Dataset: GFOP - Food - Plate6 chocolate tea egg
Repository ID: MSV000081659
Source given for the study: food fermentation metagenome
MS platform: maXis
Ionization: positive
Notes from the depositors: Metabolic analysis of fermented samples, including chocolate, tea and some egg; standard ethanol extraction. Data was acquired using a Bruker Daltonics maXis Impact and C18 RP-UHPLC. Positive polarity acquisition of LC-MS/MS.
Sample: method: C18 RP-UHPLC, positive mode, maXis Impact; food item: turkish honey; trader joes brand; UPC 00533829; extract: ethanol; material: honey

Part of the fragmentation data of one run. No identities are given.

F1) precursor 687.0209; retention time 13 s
145.0514|5, 203.0507|11, 326.0894|4, 347.0982|41, 365.0329|4, 365.1075|100, 366.1117|14, 383.1167|4,
509.1536|15, 527.1608|39, 528.1772|6

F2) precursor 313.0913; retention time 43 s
109.0632|5, 123.0454|8, 127.0402|8, 135.0431|6, 137.0593|9, 139.0385|8, 147.0419|9, 149.0592|27,
151.0362|5, 152.0416|5, 153.0544|8, 163.0368|12, 164.0458|20, 165.0529|23, 167.0713|6, 177.0545|16,
178.0636|6, 179.0706|13, 181.0503|7, 189.0527|8, 191.0718|14, 193.0506|14, 203.0662|6, 207.0645|100,
208.0709|10, 219.0621|15, 221.0463|8, 221.0782|6, 231.0680|8, 235.0565|7, 249.0738|9, 265.0688|8,
267.0876|31, 268.0911|6, 311.0717|8, 313.0891|6

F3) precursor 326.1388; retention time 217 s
91.0554|3, 119.0488|4, 135.0417|3, 149.0600|11, 151.0744|14, 152.0789|3, 163.0648|8, 176.0689|8,
178.0866|100, 179.0895|11, 206.0558|2, 207.0623|4, 264.0961|3, 265.0905|3, 277.0846|3, 279.0890|3,
310.1099|2, 311.1136|3, 326.1393|58

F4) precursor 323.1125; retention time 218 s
91.0552|6, 149.0611|9, 151.0763|19, 163.0625|11, 176.0728|8, 177.0576|6, 178.0864|100, 191.0725|14,
206.0567|67, 207.0655|5, 219.0662|5, 220.0703|4, 235.0936|5, 245.0792|7, 261.0840|4, 263.0897|58,
264.0935|13, 277.0831|4, 309.1027|4, 311.1128|6

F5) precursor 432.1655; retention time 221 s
127.0404|18, 149.0635|5, 179.0677|8, 181.0493|12, 192.1026|8, 208.0956|11, 220.0979|14, 222.1127|6,
224.0972|8, 250.1084|6, 262.1076|8, 263.1086|7, 306.1323|17, 332.1504|10, 414.1530|10, 432.1657|100

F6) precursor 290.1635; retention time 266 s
91.0551|5, 119.0491|23, 147.0440|100, 148.0475|12, 154.1219|6, 171.1476|5, 204.1048|12

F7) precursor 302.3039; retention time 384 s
88.0773|4, 102.0932|5, 106.0812|5, 284.2951|13, 285.2979|5, 302.3062|100

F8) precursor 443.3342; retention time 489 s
261.1301|1, 441.3556|12, 443.3348|100

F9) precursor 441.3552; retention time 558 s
203.0535|12, 438.5034|11, 441.3549|100

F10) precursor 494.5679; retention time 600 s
203.0516|3, 336.8079|4, 494.5672|100

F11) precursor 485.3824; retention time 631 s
203.0522|6, 282.2803|6, 485.3818|100

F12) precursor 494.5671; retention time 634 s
291.8048|5, 334.8140|6, 381.7953|6, 426.7983|8, 494.5694|100

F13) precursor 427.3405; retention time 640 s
203.0548|14, 427.3387|100

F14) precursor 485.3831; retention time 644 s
485.3818|100

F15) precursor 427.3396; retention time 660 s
203.0507|13, 425.3630|4, 427.3401|100

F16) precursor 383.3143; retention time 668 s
203.0542|7, 383.3148|100

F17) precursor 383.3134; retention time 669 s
203.0530|12, 383.3127|100

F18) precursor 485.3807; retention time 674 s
203.0522|3, 485.3814|100

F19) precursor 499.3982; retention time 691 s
135.0023|3, 203.0526|18, 496.5734|3, 499.3963|100

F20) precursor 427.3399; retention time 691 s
80.9517|4, 135.0040|4, 203.0525|13, 427.3393|100

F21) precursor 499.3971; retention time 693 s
190.9025|2, 203.0529|15, 204.0585|2, 499.3990|100

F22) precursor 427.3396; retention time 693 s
203.0533|18, 425.3027|3, 427.3384|100

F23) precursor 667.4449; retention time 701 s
475.2849|5, 622.0331|8, 651.4306|6, 665.5320|6, 667.4434|100

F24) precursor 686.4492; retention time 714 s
510.3191|4, 670.7745|7, 671.1308|5, 671.4476|4, 683.4346|4, 686.4477|100

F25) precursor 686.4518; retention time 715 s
135.0068|7, 417.2512|5, 475.2835|7, 670.7838|7, 671.1134|7, 683.4230|7, 686.4469|100

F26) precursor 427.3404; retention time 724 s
203.0536|5, 425.2914|3, 427.3390|100

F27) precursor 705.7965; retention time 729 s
394.2457|8, 690.1156|8, 690.8006|8, 703.5173|5, 705.7987|100

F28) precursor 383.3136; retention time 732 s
135.0035|21, 383.3152|100

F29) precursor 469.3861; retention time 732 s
466.5319|25, 467.5414|18, 469.3886|100

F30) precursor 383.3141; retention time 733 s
135.0048|15, 383.3135|100

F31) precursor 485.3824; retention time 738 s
485.3813|100

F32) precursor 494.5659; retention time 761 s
494.5672|100

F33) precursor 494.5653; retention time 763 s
493.2313|5, 494.5687|100

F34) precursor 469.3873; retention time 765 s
466.5345|22, 467.5372|16, 469.3853|100

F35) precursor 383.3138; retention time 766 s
135.0014|5, 383.3124|100

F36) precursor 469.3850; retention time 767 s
466.5346|34, 467.5372|18, 469.3870|100

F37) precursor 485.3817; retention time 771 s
485.2792|3, 485.3824|100

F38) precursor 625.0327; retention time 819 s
475.9934|2, 477.9896|4, 540.0061|10, 558.0167|3, 622.0290|100, 623.0321|17

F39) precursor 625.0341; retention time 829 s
477.9901|4, 540.0058|10, 558.0161|3, 622.0286|100, 623.0316|17
